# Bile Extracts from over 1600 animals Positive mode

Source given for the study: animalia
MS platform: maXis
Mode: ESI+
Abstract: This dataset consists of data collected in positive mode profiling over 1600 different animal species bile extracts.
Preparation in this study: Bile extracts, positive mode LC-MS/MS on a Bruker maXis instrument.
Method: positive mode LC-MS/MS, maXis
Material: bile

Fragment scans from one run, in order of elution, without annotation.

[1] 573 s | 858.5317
(858.5211,999)  (226.9469,455)  (200.9589,269)  (666.4843,234)  (855.6424,234)  (216.9197,231)  (855.6059,180)  (243.9420,172)  (725.5383,170)  (856.6364,136)  (856.2043,129)  (284.9155,116)  (726.5618,114)  (378.9173,112)  (574.5217,110)  (142.9432,104)  (542.4769,102)  (795.5507,99)  (315.0059,97)  (226.9128,95)  (420.8629,94)  (270.9807,93)  (362.9287,92)  (617.3944,87)  (174.9599,85)  (745.5156,85)  (329.1229,83)  (448.9515,83)  (400.2475,82)  (601.1389,82)  (176.0432,81)  (249.9195,80)  (573.4453,78)  (516.9028,77)

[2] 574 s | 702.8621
(184.0779,999)  (226.9527,929)  (158.9676,330)  (185.0811,134)  (362.9261,79)  (294.9336,70)  (574.4642,54)  (430.9084,46)  (574.5345,42)  (227.9380,37)  (218.9023,36)  (430.9658,35)  (461.2109,34)  (125.0050,34)  (647.3713,34)

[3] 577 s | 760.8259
(226.9520,999)  (216.9258,443)  (200.9567,303)  (158.9689,241)  (352.8861,199)  (362.9108,126)  (218.9180,115)  (757.5767,108)  (294.9380,102)  (422.8838,92)  (758.5766,82)  (226.9147,80)  (354.0306,77)  (132.9874,75)  (353.0722,73)  (354.8683,72)  (249.0162,69)  (423.9906,66)  (135.0094,62)  (216.8832,62)  (501.3190,59)  (202.9770,58)  (430.9069,58)  (757.4183,56)  (592.3001,55)  (176.0760,54)  (354.9464,54)

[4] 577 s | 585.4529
(585.4448,999)  (226.9491,164)  (200.9575,163)  (244.9814,146)  (176.0690,97)  (135.0074,89)  (216.9207,88)  (529.3781,72)  (158.9456,65)  (184.8863,60)  (244.9460,57)  (226.9157,46)  (162.0469,43)  (107.9679,42)

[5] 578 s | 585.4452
(585.4456,999)  (135.0088,197)  (529.3912,185)  (226.9560,163)  (176.0706,156)  (158.9654,155)  (200.9552,116)  (582.6093,111)  (583.6102,93)  (134.9841,82)  (226.9276,77)  (529.3348,64)  (244.9711,60)  (177.1124,57)  (270.9811,57)  (177.0428,55)  (256.8839,54)  (200.9204,53)  (243.9908,52)

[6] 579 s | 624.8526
(622.0336,999)  (623.0396,212)  (226.9526,182)  (540.0040,172)  (216.9193,156)  (477.9903,148)  (158.9675,146)  (311.2948,86)  (558.0128,85)  (621.9200,81)  (340.3495,67)  (200.9529,60)  (331.9540,47)  (455.9895,44)  (311.2316,34)  (284.9857,34)  (312.2722,33)  (393.9593,31)  (420.0054,30)  (351.9333,30)  (496.0174,29)  (176.0704,28)  (218.9132,28)  (309.9073,27)  (541.0186,27)  (622.6116,27)  (312.3045,26)  (286.0439,26)  (415.9512,24)  (489.4141,24)  (371.9295,23)  (217.9432,23)  (339.2891,23)  (349.9312,23)

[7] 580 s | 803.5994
(226.9551,999)  (803.6051,307)  (673.4656,298)  (270.9705,277)  (200.9509,247)  (687.4858,202)  (800.5944,162)  (799.5965,158)  (135.0021,141)  (158.9683,127)  (447.3521,125)  (362.9198,123)  (184.0760,117)  (785.5933,115)  (489.3681,112)  (801.6018,112)  (561.3685,111)  (674.4696,106)  (394.8864,105)  (216.9251,102)  (363.2053,101)  (294.9398,96)  (675.4966,96)  (377.2606,89)  (430.8815,88)  (673.4142,88)  (309.1225,87)  (631.4496,87)  (227.9593,84)  (589.4187,78)  (785.5422,72)  (430.9124,71)  (176.0732,69)  (529.3404,69)  (561.3172,69)  (419.2299,68)

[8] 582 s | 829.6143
(226.9542,999)  (829.6262,508)  (216.9264,464)  (699.4780,416)  (700.4825,290)  (352.8943,254)  (158.9674,212)  (713.4963,208)  (420.8884,166)  (184.0709,153)  (713.4450,151)  (827.5790,135)  (714.5072,118)  (811.6083,118)  (493.3803,110)  (307.1420,97)  (701.4503,97)  (531.3508,96)  (394.8641,95)  (473.3512,95)  (541.3801,95)  (135.0129,91)  (487.3578,87)  (711.5321,85)  (218.9218,84)  (284.9219,84)  (587.3864,83)  (142.9449,82)  (195.0958,82)  (515.3635,81)  (353.9012,80)  (606.3725,80)  (200.9531,79)  (714.4464,78)  (354.9464,77)  (449.2947,77)

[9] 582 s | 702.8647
(226.9526,999)  (184.0752,962)  (158.9675,216)  (185.0794,108)  (294.9388,74)  (362.9211,66)  (200.9564,49)  (135.0117,40)  (184.0221,39)  (226.9010,38)  (104.1153,32)  (228.9462,27)  (430.9064,27)  (227.9481,26)  (244.9783,26)  (362.8508,25)  (156.9908,24)

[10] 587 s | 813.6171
(813.6204,999)  (184.0745,462)  (200.9581,376)  (226.9503,288)  (531.3633,223)  (336.9236,221)  (270.9786,205)  (515.3640,203)  (811.5940,164)  (641.5104,146)  (158.9697,125)  (730.5701,121)  (529.3605,106)  (135.0046,93)  (729.5687,84)  (195.0976,77)  (809.6038,77)  (216.9249,62)  (639.4979,62)  (430.9187,60)  (493.3666,60)  (744.8420,60)  (268.9350,59)  (185.0842,57)  (406.9501,57)  (810.6145,57)  (362.9349,55)  (186.0843,53)  (319.2278,53)  (146.9878,53)  (494.3822,53)  (517.3605,51)  (640.4998,51)  (245.9533,50)  (215.0636,49)  (517.3115,48)

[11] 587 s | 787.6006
(787.6031,999)  (226.9543,446)  (785.5847,260)  (200.9546,178)  (310.9252,148)  (216.9242,146)  (158.9688,126)  (531.3248,113)  (489.3557,107)  (244.9838,100)  (362.9312,94)  (185.0744,84)  (490.3343,73)  (336.9308,72)  (785.4818,72)  (378.8876,69)  (176.0689,68)  (378.9128,67)  (174.9545,66)  (308.9537,64)  (593.2655,64)  (613.4983,61)  (148.9494,61)  (467.3688,61)  (396.8972,59)  (647.6504,59)  (583.8687,58)  (321.2466,57)  (529.3551,55)  (270.9571,54)  (319.2494,54)  (392.8580,54)  (380.9176,53)  (605.7429,53)  (184.0705,52)  (448.8946,52)

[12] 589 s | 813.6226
(813.6131,999)  (184.0766,605)  (200.9543,389)  (226.9539,255)  (270.9688,226)  (531.3642,208)  (811.6280,180)  (641.5107,174)  (135.0106,174)  (336.9302,163)  (685.4357,156)  (515.3831,151)  (811.5991,151)  (532.3812,140)  (153.1461,115)  (515.3353,94)  (601.5197,89)  (404.9069,81)  (173.1257,78)  (362.9323,76)  (406.9819,74)  (642.5043,73)  (218.9228,70)  (362.9042,69)  (158.9671,66)  (516.3761,66)  (109.1141,66)  (202.9496,64)  (686.4410,64)  (516.3271,61)  (152.0918,59)  (216.9297,58)  (493.3859,58)  (463.2075,56)  (133.1239,56)  (276.9236,54)

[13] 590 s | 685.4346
(685.4342,999)  (226.9537,6)

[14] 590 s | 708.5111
(495.2634,999)  (551.3256,890)  (607.3770,798)  (663.4536,486)  (552.3340,418)  (608.3906,412)  (200.9552,268)  (496.2716,236)  (664.4469,180)  (439.1774,160)  (226.9561,149)  (439.2139,137)  (609.4058,131)  (665.4572,104)  (663.3752,103)  (528.4902,99)  (708.5081,94)  (135.0085,83)  (497.2672,83)  (495.1826,81)  (184.0775,69)  (553.3511,69)  (158.9696,66)  (174.9611,61)  (440.2457,57)  (364.9124,51)  (496.1543,50)  (551.1703,49)  (159.1169,49)  (440.2076,48)  (218.9212,47)  (136.0083,44)  (201.9568,43)  (519.0209,42)  (552.2122,41)  (176.0728,41)

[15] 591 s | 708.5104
(495.2664,999)  (551.3260,857)  (607.3878,570)  (552.3265,367)  (496.2682,319)  (608.3973,296)  (663.4641,246)  (200.9556,213)  (184.0831,190)  (439.2007,190)  (664.4536,126)  (226.9473,121)  (158.9694,96)  (216.9282,93)  (244.9842,91)  (708.5079,65)  (553.3477,58)  (135.0065,55)  (228.9616,54)  (497.2734,53)  (190.9264,53)  (495.1065,51)  (270.9743,49)  (528.4692,47)  (551.2090,47)  (439.1446,46)  (609.3991,46)  (185.0845,45)  (440.2005,45)  (607.3081,45)  (240.9216,42)  (310.9244,42)  (185.0679,41)  (608.3216,39)  (242.9224,38)  (409.4854,38)

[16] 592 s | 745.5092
(200.9535,999)  (336.9317,407)  (270.9800,264)  (685.4382,242)  (404.9060,176)  (226.9372,163)  (135.0061,152)  (216.9250,147)  (158.9598,95)  (270.9361,87)  (686.4257,83)  (472.9121,73)  (336.8802,73)  (472.8512,61)  (227.9484,56)  (485.2001,55)  (613.4957,54)  (336.8364,53)  (295.8549,53)  (583.3359,50)  (743.5121,50)  (190.9230,50)  (201.9516,50)  (362.9201,50)

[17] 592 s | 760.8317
(226.9535,999)  (216.9232,586)  (158.9662,250)  (200.9552,143)  (420.8687,138)  (352.8998,135)  (362.9199,108)  (294.9415,69)  (228.9549,69)  (284.9107,67)  (758.5312,59)  (218.9262,58)  (291.9616,55)  (217.9488,54)  (757.5770,54)  (243.9197,53)  (227.9528,52)  (422.8726,48)  (407.2957,47)  (559.5142,45)  (286.9619,44)  (758.6031,43)  (619.4418,42)

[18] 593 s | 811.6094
(811.6050,999)  (200.9557,692)  (226.9540,508)  (270.9808,350)  (184.0754,231)  (529.3457,216)  (319.2271,212)  (135.0052,184)  (336.9206,166)  (641.4907,143)  (216.9275,142)  (531.3525,135)  (685.4532,131)  (472.9015,114)  (711.5628,107)  (158.9722,99)  (639.5203,96)  (729.5732,95)  (515.3535,89)  (686.4384,87)  (171.0209,83)  (176.0632,80)  (404.9116,80)  (153.1537,76)  (601.5220,75)  (494.3484,71)  (244.9326,70)  (320.2333,69)  (516.3645,69)  (641.4365,67)  (808.5801,67)  (319.3387,66)  (321.2333,63)  (265.9718,61)  (135.0439,59)  (741.5804,59)

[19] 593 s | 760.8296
(226.9537,999)  (216.9252,345)  (200.9521,326)  (158.9657,157)  (270.9766,154)  (362.9319,142)  (218.9048,138)  (420.8925,108)  (101.0788,100)  (184.0584,87)  (352.9033,87)  (228.9630,76)  (284.9118,72)  (758.4838,67)  (336.9147,65)  (336.9390,65)  (150.9743,62)  (350.9289,61)  (354.9250,55)  (380.0257,52)  (404.8992,52)  (190.9256,51)  (420.8358,50)  (170.9731,49)  (308.0090,49)  (462.3185,49)  (501.3484,49)  (159.9726,48)  (404.9281,47)

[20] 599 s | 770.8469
(226.9513,999)  (362.9282,237)  (158.9674,207)  (294.9365,61)  (430.9097,58)  (200.9529,42)  (363.9355,37)  (298.0261,34)  (242.9402,28)  (498.8528,24)  (427.1156,24)  (243.9375,21)  (294.8580,20)  (463.2148,20)

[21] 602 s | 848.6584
(848.6472,999)  (845.5078,312)  (226.9497,258)  (158.9701,229)  (135.0054,216)  (846.5312,213)  (200.9560,143)  (216.9241,122)  (430.9119,83)  (336.9279,82)  (270.9823,75)  (845.6163,66)  (200.9121,61)  (172.9698,58)  (381.0252,57)  (342.7864,54)  (652.4570,54)  (229.0148,53)  (162.0475,52)  (340.9480,52)  (490.8722,52)  (679.4762,52)  (176.0721,51)  (294.9096,51)  (422.8706,50)  (573.3883,50)  (642.6659,50)

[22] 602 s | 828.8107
(226.9546,999)  (216.9265,324)  (352.8932,194)  (218.9193,177)  (264.2649,135)  (420.8870,129)  (362.9321,122)  (216.9037,122)  (270.9697,110)  (158.9689,105)  (294.9435,102)  (420.8616,93)  (422.8692,90)  (349.2142,71)  (135.0056,69)  (455.1255,68)  (437.2112,67)  (148.0856,59)  (336.8848,57)  (286.9562,56)  (185.0995,55)  (200.9496,54)  (172.0380,54)  (336.9230,52)  (264.2086,51)  (307.1277,50)  (571.4858,50)  (295.9495,49)  (637.9415,48)  (146.9911,47)  (212.9841,47)  (527.9153,47)  (626.6896,46)  (692.4684,46)

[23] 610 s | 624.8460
(622.0216,999)  (226.9506,392)  (623.0339,297)  (158.9671,239)  (216.9292,158)  (539.9944,137)  (218.9223,96)  (415.9694,85)  (475.9740,80)  (477.9814,75)  (393.9582,70)  (621.8802,68)  (457.9870,66)  (200.9504,60)  (455.9963,57)  (557.9977,57)  (539.9270,49)  (331.9514,48)  (541.0070,45)  (135.0085,41)  (329.9590,40)  (539.8934,39)  (204.9807,39)  (477.0066,39)  (311.2591,38)  (395.9649,36)  (245.9260,34)  (349.8523,34)  (243.9612,33)  (477.9186,33)  (349.9605,33)  (351.8403,33)  (311.2924,32)  (333.9459,32)  (191.1175,31)  (285.8157,31)

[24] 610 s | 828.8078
(226.9513,999)  (216.9264,317)  (158.9692,254)  (430.9034,215)  (420.8949,213)  (200.9575,196)  (352.9034,153)  (218.9264,152)  (294.9449,143)  (354.8864,113)  (354.9621,101)  (286.9700,99)  (420.8543,99)  (336.9362,95)  (270.9787,89)  (624.8527,87)  (422.8759,83)  (705.5179,77)  (226.8862,76)  (252.2582,75)  (824.6572,74)  (285.0148,71)  (362.9131,70)  (456.9418,67)  (203.0712,60)  (279.2965,60)  (301.2143,60)  (125.0038,59)  (284.9084,58)  (825.5466,58)  (243.9271,56)  (511.2689,56)  (150.0855,55)  (183.9802,55)  (546.3521,54)  (578.3884,54)

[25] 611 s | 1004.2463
(1004.2521,999)  (226.9514,360)  (362.9298,213)  (430.9055,146)  (270.9730,120)  (158.9652,93)  (404.9058,83)  (1000.7372,70)  (498.8745,64)  (294.9424,63)  (373.0830,62)  (355.0501,61)  (135.0077,59)  (733.4915,55)  (200.9556,52)  (369.2010,51)  (336.9281,48)  (245.9951,47)  (268.9328,47)  (692.8407,47)  (394.8831,47)  (730.2318,46)  (431.0803,43)  (216.9059,42)  (437.1965,42)  (816.8353,40)  (593.2559,39)  (326.8603,38)  (824.6535,38)  (156.9864,38)  (326.8857,37)  (524.8372,37)

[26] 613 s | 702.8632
(226.9533,999)  (184.0749,534)  (158.9679,214)  (362.9146,100)  (294.9351,43)  (430.9090,36)  (227.9518,35)  (185.0688,33)  (226.8914,32)  (363.9202,30)  (158.9419,28)  (294.8891,25)  (124.1204,22)  (247.0050,21)

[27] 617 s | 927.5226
(859.5352,999)  (226.9534,751)  (860.5287,494)  (270.9770,217)  (925.7896,202)  (336.9245,179)  (861.5399,173)  (859.3868,103)  (860.3864,103)  (200.9534,85)  (861.4941,81)  (158.9702,81)  (725.5404,81)  (430.9153,79)  (925.6946,78)  (135.0101,70)  (862.6762,68)  (641.5128,64)  (859.2305,64)  (447.8955,62)  (666.4369,60)  (381.9457,59)  (362.9248,59)  (314.9910,55)  (318.8936,53)  (666.4886,53)  (175.0347,51)  (385.1932,49)  (321.8528,48)  (522.0629,48)  (420.8923,47)  (430.8614,47)  (606.3691,46)  (264.1703,46)  (570.7900,46)

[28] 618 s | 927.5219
(859.5262,999)  (226.9505,723)  (860.5456,701)  (861.5356,250)  (362.9320,231)  (925.7824,221)  (430.9079,207)  (270.9727,190)  (420.8851,151)  (255.9774,123)  (725.5488,115)  (352.8900,114)  (666.4639,108)  (216.9222,104)  (593.2515,95)  (294.9374,94)  (542.4594,91)  (310.9305,90)  (860.3792,90)  (862.5497,89)  (859.4015,86)  (725.4296,84)  (227.9589,79)  (312.0453,76)  (321.2242,76)  (801.6143,76)  (158.9642,75)  (861.4166,70)  (200.9499,69)  (244.9768,66)  (862.6931,66)  (643.5316,65)  (448.9250,64)  (862.6241,63)  (652.9860,62)  (226.9087,59)

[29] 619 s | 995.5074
(859.5280,999)  (226.9496,542)  (860.5216,310)  (861.5253,252)  (430.9027,147)  (270.9785,141)  (158.9613,120)  (447.9065,114)  (200.9618,96)  (862.5638,90)  (725.5527,75)  (726.5832,75)  (327.2335,73)  (362.8257,73)  (452.8390,72)  (672.4341,71)  (380.9363,68)  (861.4440,68)  (860.3470,68)  (862.6732,63)  (379.9268,62)  (378.9108,61)  (336.9308,61)  (216.9152,60)  (591.4532,59)  (402.9353,57)  (393.9972,57)  (406.9588,57)  (326.0223,56)  (135.0063,54)  (395.0611,54)  (488.8835,53)  (858.5338,53)  (862.5282,53)  (927.5508,53)

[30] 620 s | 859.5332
(859.5366,999)  (226.9538,259)  (135.0062,89)  (200.9532,60)  (362.9281,57)  (543.4886,52)  (270.9761,50)  (725.5469,47)  (226.9278,44)  (142.9398,42)  (311.9327,41)  (857.5129,40)  (666.4907,36)  (382.2163,36)  (158.9672,35)  (241.0346,30)  (421.8542,30)  (294.9347,29)  (216.9323,28)  (659.4122,26)  (352.8746,26)  (542.4373,26)  (743.5381,25)  (226.8603,25)  (243.9394,25)  (158.9374,24)  (298.0302,24)  (364.1946,23)

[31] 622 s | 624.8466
(622.0319,999)  (226.9490,257)  (216.9229,247)  (540.0023,191)  (158.9655,190)  (623.0372,190)  (200.9535,150)  (393.9699,110)  (218.9227,99)  (477.9832,77)  (311.2927,59)  (558.0059,57)  (455.9915,56)  (622.9647,55)  (287.9362,51)  (341.3548,45)  (135.0053,44)  (352.9282,43)  (269.9386,42)  (371.9451,36)  (475.9966,34)  (621.7232,34)  (125.9925,33)  (340.3573,32)  (294.9379,31)  (224.9550,31)  (274.9166,31)  (351.9573,31)  (161.0155,30)  (415.9760,28)

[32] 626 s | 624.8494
(622.0280,999)  (226.9514,197)  (623.0284,196)  (539.9893,158)  (216.9246,152)  (158.9678,97)  (558.0211,91)  (218.9170,72)  (520.0041,57)  (477.9906,54)  (622.9391,46)  (455.9986,37)  (167.9946,36)  (227.9618,35)  (352.8913,34)  (475.9528,34)  (331.9435,33)  (351.9617,33)  (176.0579,32)  (622.5829,32)  (391.9751,31)  (455.9604,31)  (308.9477,30)  (283.2672,28)  (312.3029,28)  (475.9859,28)  (430.9288,27)  (392.9921,26)  (415.9763,26)  (413.9542,26)  (311.2610,25)  (136.1272,25)  (232.9137,24)  (353.9531,24)  (226.9163,23)  (270.9590,23)

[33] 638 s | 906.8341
(226.9553,999)  (362.9288,485)  (430.9108,232)  (294.9388,154)  (158.9717,114)  (566.8840,73)  (270.9805,67)  (216.9278,63)  (498.8999,62)  (407.1743,51)  (200.9505,46)  (837.6767,40)  (472.8646,40)  (363.9211,39)  (432.9107,39)  (836.6639,39)  (498.8231,38)  (294.8819,34)  (135.0167,34)  (158.9463,33)  (404.8965,33)  (163.0441,29)  (634.9088,29)  (488.8716,27)  (642.6113,27)  (836.6211,26)  (291.9113,25)  (352.9178,25)  (304.9816,25)

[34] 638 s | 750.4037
(709.3825,999)  (711.3786,502)  (710.3834,439)  (226.9545,179)  (270.9774,127)  (712.3732,123)  (135.0030,66)  (616.5402,62)  (712.3292,58)  (693.3516,47)  (216.9317,45)  (158.9652,44)  (695.3619,44)  (750.3925,39)  (200.9609,35)  (711.2653,33)  (617.5707,29)  (709.2137,26)  (713.3568,26)  (710.2238,25)  (200.8419,23)  (134.9403,22)  (202.9395,22)  (654.3118,22)  (251.1290,21)  (694.2897,21)  (215.0228,21)  (342.8815,21)  (469.3909,21)  (489.3762,21)  (202.9930,20)

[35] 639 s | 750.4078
(709.3821,999)  (711.3842,461)  (710.3849,394)  (712.3714,128)  (226.9529,120)  (270.9665,87)  (216.9224,75)  (711.2639,73)  (135.0050,71)  (158.9649,58)  (616.5739,58)  (709.2349,56)  (709.1819,52)  (693.3628,41)  (713.3456,36)  (336.9365,35)  (713.3816,34)  (200.9499,32)  (694.3375,31)  (268.9305,29)  (710.2476,28)  (206.9003,27)  (437.1996,27)  (244.9790,26)  (226.9122,24)  (420.8854,24)  (243.9426,23)  (617.5715,23)  (407.9475,22)  (712.2194,22)

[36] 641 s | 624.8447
(622.0281,999)  (226.9519,279)  (623.0419,205)  (158.9686,159)  (540.0094,150)  (218.9225,126)  (216.9240,114)  (477.9893,101)  (135.0046,90)  (622.9750,77)  (476.0000,70)  (475.9737,70)  (311.2890,59)  (200.9542,57)  (541.0186,56)  (413.9839,53)  (226.9139,51)  (340.3611,51)  (477.9237,50)  (558.0121,50)  (415.9132,47)  (393.9694,44)  (270.9758,43)  (289.9389,42)  (294.9409,41)  (539.8713,39)  (182.9684,38)  (557.9484,37)  (353.9330,35)  (218.0856,31)  (415.9713,31)  (271.9197,29)  (291.0414,29)  (455.9897,28)  (157.0336,27)  (559.0248,27)

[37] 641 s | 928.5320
(859.5376,999)  (860.5358,498)  (226.9509,304)  (861.5453,195)  (270.9743,121)  (216.9248,99)  (362.9224,85)  (158.9645,83)  (200.9538,80)  (859.3935,79)  (861.4963,72)  (543.4913,68)  (294.9354,67)  (925.7468,66)  (336.9224,63)  (725.5793,58)  (449.9636,57)  (430.9153,56)  (860.3479,54)  (862.5271,53)  (725.5245,50)  (450.9844,50)  (143.1240,47)  (352.8989,47)  (857.4681,45)  (135.0101,42)  (925.8080,42)  (758.5947,41)  (312.0394,40)  (420.8837,40)  (452.0541,39)  (926.7892,36)  (520.8471,36)  (411.0094,35)  (800.6272,33)  (488.8933,33)

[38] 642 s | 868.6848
(226.9534,999)  (868.6922,357)  (200.9496,160)  (216.9243,138)  (227.9382,113)  (362.9265,108)  (430.9202,89)  (256.9558,83)  (395.8789,76)  (244.9772,72)  (325.9156,70)  (270.9686,64)  (392.8883,61)  (460.8554,61)  (324.8710,61)  (432.8969,60)  (729.2604,59)  (860.5048,58)  (593.2438,57)  (158.9647,56)  (294.9450,54)  (260.9549,53)

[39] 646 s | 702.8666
(226.9536,999)  (184.0760,262)  (158.9671,217)  (362.9225,84)  (294.9347,64)  (430.9048,39)  (226.8845,32)  (135.0061,24)  (125.0100,23)  (227.9577,22)

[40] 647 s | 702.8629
(226.9510,999)  (184.0773,306)  (158.9671,269)  (362.9231,84)  (294.9378,61)  (430.9130,60)  (216.9183,33)  (185.0805,30)  (125.0075,24)  (186.0783,22)  (162.0509,20)
